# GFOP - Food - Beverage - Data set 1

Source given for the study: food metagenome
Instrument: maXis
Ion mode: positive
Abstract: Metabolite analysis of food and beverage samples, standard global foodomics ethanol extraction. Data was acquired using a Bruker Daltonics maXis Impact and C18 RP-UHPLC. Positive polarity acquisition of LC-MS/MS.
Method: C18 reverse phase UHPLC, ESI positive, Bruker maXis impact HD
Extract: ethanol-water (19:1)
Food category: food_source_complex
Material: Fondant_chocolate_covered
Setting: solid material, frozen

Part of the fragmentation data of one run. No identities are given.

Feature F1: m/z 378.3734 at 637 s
123.1144 35
140.1416 92
158.1540 44
312.3258 999
313.3300 38
378.3730 562

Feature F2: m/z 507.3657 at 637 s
113.0952 57
243.1579 188
265.1434 58
391.2830 68
397.3305 283
398.3415 55
505.3437 89
505.4104 407
507.3663 999

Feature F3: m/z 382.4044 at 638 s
312.3262 348
313.3291 70
382.4044 999

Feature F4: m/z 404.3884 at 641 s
123.1159 95
138.1296 66
140.1423 113
404.3886 999

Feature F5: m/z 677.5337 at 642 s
321.2445 102
347.2600 50
377.2669 52
395.2782 151
493.2484 88
511.2683 51
549.3129 66
605.3781 95
623.3819 66
659.5306 54
661.4352 78
675.4377 70
675.5175 667
677.5340 999

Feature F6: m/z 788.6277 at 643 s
184.0729 529
262.2530 293
263.2388 66
280.2632 416
281.2667 106
298.2745 188
328.3207 102
572.5410 55
590.5526 230
608.5616 999
609.5650 395
610.5654 77
626.5737 512
627.5776 259

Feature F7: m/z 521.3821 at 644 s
99.0786 72
127.1102 56
155.1424 137
237.1446 73
299.2214 145
327.2534 120
349.2355 76
355.2851 102
377.2683 72
383.3156 165
384.3199 65
405.2961 81
519.4026 999
521.3820 826

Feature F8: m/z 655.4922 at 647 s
161.1308 7
279.2291 11
303.2313 41
319.2247 38
321.2413 8
337.2725 9
339.2845 12
341.3073 20
375.2581 13
521.3779 16
522.3894 6
652.5226 11
653.4551 10
655.4921 999

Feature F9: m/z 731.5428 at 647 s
184.0737 23
451.3028 374
452.3069 110
453.3107 17
731.5451 999

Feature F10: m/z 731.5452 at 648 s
451.3029 324
452.3065 85
453.3127 18
731.5443 999

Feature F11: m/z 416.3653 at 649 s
123.0793 32
150.0660 180
151.0742 999
152.0795 145
177.0889 41
191.1059 185
416.3652 255

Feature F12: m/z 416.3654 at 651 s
123.0787 36
150.0665 197
151.0743 999
152.0793 154
177.0903 40
191.1057 156
416.3642 208

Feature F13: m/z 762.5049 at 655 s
120.9643 344
164.0073 999
184.0715 51
263.2357 72
439.2209 110
599.5053 519
600.5087 222
601.5127 62
621.4876 729
622.4895 344
623.4933 96
719.4608 441
720.4667 209
762.5070 851

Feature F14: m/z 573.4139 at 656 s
127.1101 41
271.1906 126
272.1966 27
293.1732 56
321.2382 35
407.3171 42
429.2925 31
435.3482 32
457.3279 26
463.3776 94
464.3774 44
485.3640 70
571.4702 37
573.4138 999

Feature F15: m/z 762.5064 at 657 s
120.9650 311
145.9962 51
164.0073 999
263.2373 77
439.2225 116
599.5041 512
600.5070 220
621.4872 776
622.4899 310
623.4948 51
719.4623 417
720.4647 201
721.4677 45
762.5046 635

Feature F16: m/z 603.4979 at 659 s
155.1440 6
160.0759 9
313.2713 7
321.2391 183
322.2069 6
322.2432 39
323.2554 17
490.4005 12
600.4304 72
600.5142 7
601.4420 27
601.4728 34
603.4966 999

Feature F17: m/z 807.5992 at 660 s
525.3406 193
526.3457 52
527.3463 19
804.5965 17
805.5197 9
805.5697 10
807.5981 999

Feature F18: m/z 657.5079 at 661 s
377.2660 249
378.2698 65
379.2724 10
655.4928 21
657.5080 999

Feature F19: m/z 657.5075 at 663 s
303.2357 9
313.2708 9
319.2251 11
327.2509 37
331.2608 30
335.2539 15
341.3021 17
355.2854 16
377.2665 207
378.2679 42
379.2821 12
449.3610 11
655.4938 24
657.5068 999

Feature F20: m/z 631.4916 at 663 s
245.2256 14
263.2349 16
293.2088 37
319.2261 16
321.2435 16
337.2723 13
355.2872 15
628.7594 137
629.0963 124
629.3745 80
629.4335 67
629.5210 35
629.7624 51
631.4924 999

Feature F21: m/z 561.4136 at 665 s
257.1726 70
262.2504 117
271.1860 51
279.1605 47
280.2618 39
395.3154 50
423.3451 41
451.3817 135
452.3860 60
473.3609 68
559.3738 43
559.4304 77
559.5091 100
561.4136 999

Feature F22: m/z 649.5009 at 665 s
293.2073 82
321.2366 84
327.2540 77
337.2698 54
355.2866 52
447.3053 84
495.2629 48
533.4140 68
559.4337 101
560.4331 41
646.4725 104
647.3683 60
647.4855 999
649.5012 831

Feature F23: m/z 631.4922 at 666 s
313.2713 5
319.2238 16
353.2324 6
375.2515 10
628.5095 7
628.7606 67
629.0961 77
629.3685 26
629.4252 43
629.5057 6
629.5570 9
629.7639 17
631.4924 999

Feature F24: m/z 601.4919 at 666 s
319.2278 15
321.2417 12
373.2824 354
374.2849 86
375.2899 14
599.4338 42
601.4929 999

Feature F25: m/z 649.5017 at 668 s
293.2083 84
295.2245 53
321.2402 81
327.2543 35
339.2887 45
355.2857 66
377.2646 31
419.2781 42
421.2969 51
559.4301 89
561.4511 51
646.4752 46
647.4875 800
649.5020 999

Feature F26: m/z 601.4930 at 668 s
373.2835 287
374.2835 77
375.2848 13
599.4662 37
601.4925 999

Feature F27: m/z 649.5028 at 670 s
265.1763 43
293.2079 101
321.2367 73
327.2514 64
339.2931 31
355.2835 65
419.2769 64
421.2936 37
539.4669 34
559.4316 100
561.4462 58
647.4883 999
649.5013 683

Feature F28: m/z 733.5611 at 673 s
120.9662 22
164.0074 54
451.3026 351
452.3051 69
453.3049 20
549.4178 12
573.4753 12
595.4691 37
693.4464 33
731.5406 14
733.5615 999

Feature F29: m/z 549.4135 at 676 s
127.1105 33
155.1413 40
271.1913 85
293.1711 41
299.2204 107
321.2018 51
327.2520 33
355.2847 69
377.2665 34
383.3163 41
439.3785 174
440.3809 52
461.3601 72
549.4130 999

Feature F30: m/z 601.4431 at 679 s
127.1132 48
135.1135 37
299.2183 147
300.2334 35
321.2030 59
407.3172 30
435.3487 29
457.3317 28
463.3784 91
485.3610 31
491.4083 64
535.4304 58
599.4340 43
601.4446 999

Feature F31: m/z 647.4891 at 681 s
153.0524 41
265.1832 47
293.2085 74
321.2377 38
327.2524 36
331.2676 70
355.2769 42
363.2488 36
391.2468 68
487.3801 45
576.4289 99
644.4584 40
645.4993 281
647.4889 999

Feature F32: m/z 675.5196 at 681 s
293.2083 32
319.2232 68
321.2406 63
322.2445 47
337.2352 32
355.2871 77
383.3103 41
393.3055 47
447.3084 38
585.4495 73
587.4572 66
588.4666 49
673.4999 889
675.5201 999

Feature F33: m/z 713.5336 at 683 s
239.2339 41
304.2701 36
313.2705 37
335.2589 35
337.2705 33
433.2946 283
434.2975 110
573.4901 581
574.4879 166
575.4885 41
710.5057 49
711.4279 48
711.5125 59
713.5342 999

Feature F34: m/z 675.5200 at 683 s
291.1935 101
319.2221 107
321.2369 74
331.2622 37
355.2874 62
383.3183 54
417.2587 52
419.2754 52
447.3084 48
585.4572 84
586.4603 46
672.4975 41
673.5012 999
675.5217 953

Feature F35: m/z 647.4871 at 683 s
117.0889 32
153.0535 38
155.0645 49
293.2062 29
393.3066 51
438.2788 29
465.4020 38
493.4216 52
494.4325 51
515.4045 66
516.4141 31
621.4292 27
645.5067 129
647.4887 999

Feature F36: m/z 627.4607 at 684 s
155.1427 31
313.2766 62
327.2512 110
343.2216 112
349.2321 63
433.3323 80
455.3188 44
489.3932 111
490.3950 39
511.3799 71
561.4437 63
562.4506 31
624.0320 50
627.4599 999

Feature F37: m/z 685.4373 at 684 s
279.1958 86
331.2661 82
493.4265 65
599.4569 44
599.4973 56
600.4669 57
601.4322 45
627.4608 48
629.3725 125
630.3717 46
685.4358 999

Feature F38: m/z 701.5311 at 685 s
319.2115 68
321.2370 64
535.4329 73
536.4385 51
562.4554 53
563.4237 86
611.4682 63
613.4752 51
633.5089 246
634.5054 67
698.4528 53
698.5159 59
699.5173 999
701.5316 826

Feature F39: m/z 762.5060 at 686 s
120.9644 290
164.0069 999
263.2379 74
439.2244 83
599.5072 588
600.5084 206
621.4855 746
622.4885 345
623.4905 74
633.5042 79
719.4636 556
720.4717 252
759.5396 125
762.5078 875

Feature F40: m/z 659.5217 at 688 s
305.2487 6
321.2386 9
341.3021 6
355.2907 6
377.2633 76
378.2596 8
588.4675 7
589.4456 14
601.4423 6
607.3877 6
657.5063 12
659.5239 999

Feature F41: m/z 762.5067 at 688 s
120.9650 333
164.0075 999
439.2192 135
599.5081 533
600.5047 241
621.4865 919
622.4896 300
623.4939 117
627.4570 63
639.4952 64
719.4636 464
720.4642 285
759.5519 61
762.5052 847

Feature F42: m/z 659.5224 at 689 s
303.2325 7
305.2459 12
321.2404 13
339.2894 6
377.2668 30
378.2669 10
495.4411 5
588.4669 7
589.4430 7
657.4973 6
659.5228 999

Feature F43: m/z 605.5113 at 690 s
321.2383 88
327.2373 34
347.2550 58
563.4274 35
602.4475 67
602.5314 36
603.4092 53
603.4976 242
605.5100 999

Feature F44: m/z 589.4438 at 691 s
121.1016 50
261.2177 67
285.2054 82
299.2174 51
321.2035 65
333.2446 177
334.2504 62
479.4138 110
480.4206 60
586.4505 79
587.4196 78
587.4890 66
587.5503 64
589.4429 999

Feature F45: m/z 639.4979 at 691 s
283.2557 31
339.2874 54
619.5161 31
636.5203 71
637.5060 43
639.4984 999

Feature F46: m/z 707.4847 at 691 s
90.9795 33
115.0856 35
303.2349 39
327.1938 69
425.2341 32
621.4444 35
639.4962 999
640.5005 441
641.5017 59
642.5020 36
704.5341 44
705.4327 36
705.5598 92
707.4783 31

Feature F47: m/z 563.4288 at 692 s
95.0847 31
155.1414 42
285.2060 63
299.2225 95
321.2070 35
341.2657 32
369.2988 48
370.3038 35
391.2834 41
453.3945 205
454.4062 51
475.3745 54
561.3956 85
563.4287 999

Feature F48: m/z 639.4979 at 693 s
283.2630 40
339.2907 78
355.2862 53
636.4749 68
636.5198 51
637.4128 38
637.4984 60
639.4995 999

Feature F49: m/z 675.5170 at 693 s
293.2082 57
319.2222 20
321.2411 85
322.2408 22
339.2509 26
355.2818 33
383.3202 57
447.3100 46
559.4334 35
560.4382 20
587.4683 48
673.4448 22
673.5035 198
675.5186 999

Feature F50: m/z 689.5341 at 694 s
287.1994 30
331.2655 76
335.2548 78
355.2834 59
373.2848 42
374.2888 32
461.3229 48
561.4833 36
601.4869 63
602.4874 32
686.4373 38
686.5526 144
687.5245 274
689.5342 999

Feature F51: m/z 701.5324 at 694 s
293.2057 43
303.2270 35
317.2052 31
319.2215 63
383.2959 24
383.3191 34
409.3330 30
445.2975 36
613.4781 59
614.4831 48
639.4965 35
699.4349 25
699.5173 510
701.5354 999

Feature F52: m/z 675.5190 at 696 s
293.2083 81
295.2232 41
321.2400 93
322.2431 33
355.2866 44
383.3143 80
405.2977 27
419.2783 44
421.2941 29
447.3089 34
449.3270 23
587.4686 76
673.5004 98
675.5184 999

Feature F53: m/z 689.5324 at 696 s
285.2482 17
331.2642 33
333.2427 30
335.2580 93
336.2610 22
355.2834 60
461.3232 56
561.4832 19
601.4845 69
602.4942 35
686.4428 18
686.5524 39
687.5188 186
689.5351 999

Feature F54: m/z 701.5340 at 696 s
293.2077 70
317.2104 27
319.2227 50
383.3147 27
409.3326 42
419.2762 64
585.4476 22
591.4994 25
613.4819 66
614.4962 31
639.4942 27
640.5081 23
699.5215 334
701.5355 999

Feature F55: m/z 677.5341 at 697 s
293.2076 106
321.2399 69
383.3150 48
419.2773 57
421.2901 32
587.4662 72
675.5190 999
677.5327 814

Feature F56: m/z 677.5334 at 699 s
293.2087 121
295.2233 46
321.2394 69
355.2848 34
383.3177 83
419.2756 65
421.2940 41
447.3080 28
587.4664 91
588.4725 32
589.4788 56
675.5191 900
677.5328 999

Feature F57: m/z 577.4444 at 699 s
127.1103 48
155.1415 61
183.1731 26
327.2540 58
355.2850 114
356.2876 28
377.2666 57
383.3174 115
384.3141 34
405.2964 57
411.3486 129
412.3521 31
433.3267 46
577.4443 999

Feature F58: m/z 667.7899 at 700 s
381.2968 30
383.3174 41
438.2876 25
467.3259 26
467.8171 22
549.4822 25
565.4774 33
601.4830 52
621.4233 34
664.5428 33
665.5268 30
667.7911 999

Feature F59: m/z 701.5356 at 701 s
293.2081 85
294.2108 31
295.2287 35
319.2241 36
321.2457 25
381.3019 35
409.3290 60
419.2774 57
421.2932 62
577.4463 48
613.4783 58
615.4986 54
699.5154 187
701.5338 999

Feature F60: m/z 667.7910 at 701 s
409.2674 53
467.3084 35
601.4667 63
667.7889 999

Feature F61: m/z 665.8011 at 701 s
438.2966 999
551.3293 711
577.4381 671
578.4537 967
662.5200 767
662.5498 807
663.4962 807

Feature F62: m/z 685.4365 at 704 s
684.4386 6
685.4376 999

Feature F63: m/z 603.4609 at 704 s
127.1121 63
299.2220 117
300.2237 28
321.2046 69
327.2555 35
409.3293 46
431.3138 33
437.3643 63
438.3608 31
459.3485 41
465.3969 136
466.3994 47
487.3767 69
603.4612 999

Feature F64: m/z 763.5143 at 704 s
101.0697 999
102.0747 74
120.9636 77
164.0085 220
451.3107 36
599.5065 134
600.5123 41
621.4916 139
622.4896 57
719.4628 129
761.5992 57
763.5045 90

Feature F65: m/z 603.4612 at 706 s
127.1100 39
299.2200 101
300.2247 23
321.2037 51
355.2777 30
409.3338 24
437.3656 67
438.3649 35
459.3390 42
465.3943 80
466.3983 41
487.3755 52
488.3862 25
603.4611 999

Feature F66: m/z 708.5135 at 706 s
439.2053 113
495.2672 752
496.2707 290
497.2724 39
551.3302 871
552.3327 391
553.3384 70
607.3940 999
608.3952 434
609.4023 97
663.4548 871
664.4595 455
665.4635 86

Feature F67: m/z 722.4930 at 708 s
439.2041 64
495.2680 245
496.2707 80
551.3307 308
552.3315 118
607.3936 315
608.3965 124
663.4563 198
664.4574 102
685.4374 999
686.4425 280

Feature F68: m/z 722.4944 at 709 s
439.2084 46
495.2682 255
496.2693 65
551.3296 270
552.3336 84
607.3914 278
608.3967 122
663.4541 187
664.4586 79
685.4376 999
686.4397 287

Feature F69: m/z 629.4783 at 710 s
109.0996 35
325.2412 33
327.2538 79
349.2336 82
437.3735 34
491.4150 68
494.4384 33
519.4370 34
541.4305 33
563.4655 248
564.4656 43
627.4580 47
627.5023 47
629.4775 999

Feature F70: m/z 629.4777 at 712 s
325.2379 38
327.2526 90
328.2567 30
349.2374 44
353.2721 25
407.3185 50
408.3190 33
429.3020 34
491.4063 42
519.4423 94
520.4406 23
541.4235 38
563.4662 107
629.4778 999

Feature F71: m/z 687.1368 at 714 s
175.1328 23
335.2554 72
355.2889 28
380.2436 29
461.3289 61
496.8352 37
579.4980 31
601.4839 38
603.4647 39
615.4978 27
616.5023 53
679.4689 39
685.4383 554
687.1361 999

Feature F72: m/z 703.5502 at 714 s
209.1157 48
293.2055 86
319.2268 78
321.2349 47
383.3173 85
447.3133 62
614.4952 36
615.4973 42
700.5685 39
701.5337 779
703.5490 999

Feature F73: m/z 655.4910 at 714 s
353.2729 90
355.2795 79
377.2670 48
433.3283 47
455.3199 48
589.4808 751
590.4877 260
653.5349 65
655.4921 999

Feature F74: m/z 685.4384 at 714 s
335.2560 63
351.2267 75
438.2973 88
447.2919 82
615.4945 696
616.5024 214
617.4997 71
621.4249 62
629.4753 80
679.4548 59
683.4429 86
685.4376 999

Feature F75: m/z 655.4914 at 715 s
353.2719 40
355.2843 93
356.2900 30
377.2662 48
407.3168 31
433.3258 35
455.3245 35
517.4266 63
539.4073 66
545.4656 44
589.4797 304
590.4891 82
653.5392 43
655.4919 999

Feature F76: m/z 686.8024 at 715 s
321.2359 35
331.2653 55
335.2569 25
409.2634 49
467.3069 25
495.4361 48
601.4848 30
615.4965 359
616.4996 316
617.5037 71
686.8028 999

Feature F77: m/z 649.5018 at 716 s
155.0672 109
183.1748 44
299.2200 50
327.2515 40
355.2860 51
393.2642 64
421.2928 39
449.3220 62
495.4418 190
496.4421 72
517.4212 162
518.4250 46
647.4808 48
649.5015 999

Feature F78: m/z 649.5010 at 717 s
155.0643 89
299.2257 97
327.2498 72
355.2826 54
449.3312 56
495.4384 220
517.4180 124
518.4250 81
545.4557 49
647.4357 80
647.4825 130
649.5030 999

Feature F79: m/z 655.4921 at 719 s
355.2799 95
356.2883 32
405.3009 47
427.2923 53
545.4561 67
546.4633 41
567.4434 50
653.4956 25
653.5442 30
655.4946 999

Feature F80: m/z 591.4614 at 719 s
85.1009 37
321.2032 33
327.2506 96
349.2350 58
369.2986 44
391.2767 35
397.3239 39
419.3119 37
453.3987 43
481.4271 121
503.4081 39
589.4161 45
589.4758 63
591.4603 999

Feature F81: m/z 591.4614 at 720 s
155.1409 52
299.2230 50
304.2630 49
310.3112 39
327.2581 65
341.2696 37
349.2334 48
397.3343 49
453.3966 42
475.3752 49
481.4222 135
503.4032 49
589.4803 52
591.4620 999

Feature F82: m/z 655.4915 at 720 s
341.3027 52
355.2822 119
356.2827 25
377.2686 44
405.2980 67
406.3063 20
545.4551 105
546.4667 51
567.4407 48
655.4931 999

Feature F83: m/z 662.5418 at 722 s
321.2367 25
331.2674 21
377.2694 24
378.2774 17
591.4654 14
592.4808 21
662.5430 999

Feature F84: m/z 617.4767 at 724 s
303.2323 36
313.2813 55
335.2160 41
423.3478 36
477.9998 36
479.4046 58
540.0037 63
615.4969 999
617.4753 907

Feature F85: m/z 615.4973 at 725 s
313.2373 88
335.2240 42
337.2777 42
529.4208 66
615.4992 999

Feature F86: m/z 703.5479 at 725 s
293.2083 136
321.2400 91
383.3158 43
447.3083 74
475.3448 33
587.4627 51
701.4539 38
701.5336 332
703.5464 999

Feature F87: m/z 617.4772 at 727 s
313.2334 43
327.2530 31
335.2159 37
349.2408 35
395.3155 43
409.3431 29
507.4410 120
508.4401 64
529.4234 75
540.0090 82
615.4976 366
615.5696 41
617.4761 999

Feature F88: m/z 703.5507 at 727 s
293.2077 102
299.2517 18
321.2400 103
405.3076 20
411.3464 29
417.2520 23
447.3156 47
477.3486 21
587.4607 26
615.4909 38
616.5016 22
641.5077 24
701.5319 212
703.5502 999

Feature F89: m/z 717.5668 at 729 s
120.9660 48
335.2580 67
383.3158 43
461.3270 52
573.4878 53
574.4931 45
597.4876 122
598.4861 40
619.3777 32
619.4612 96
629.5219 32
715.5076 58
715.5547 154
717.5634 999

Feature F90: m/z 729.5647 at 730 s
293.2108 50
321.2373 83
409.3347 42
447.3044 69
641.5086 72
642.5190 33
661.5460 80
662.5363 33
685.4408 123
686.4421 85
706.1436 42
706.4768 44
727.5502 257
729.5660 999

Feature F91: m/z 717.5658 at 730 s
335.2564 106
383.3182 49
461.3204 42
462.3268 39
573.4860 83
574.4918 37
578.4828 48
597.4904 64
619.4704 172
620.4800 63
629.5125 48
630.5045 42
715.5451 205
717.5660 999
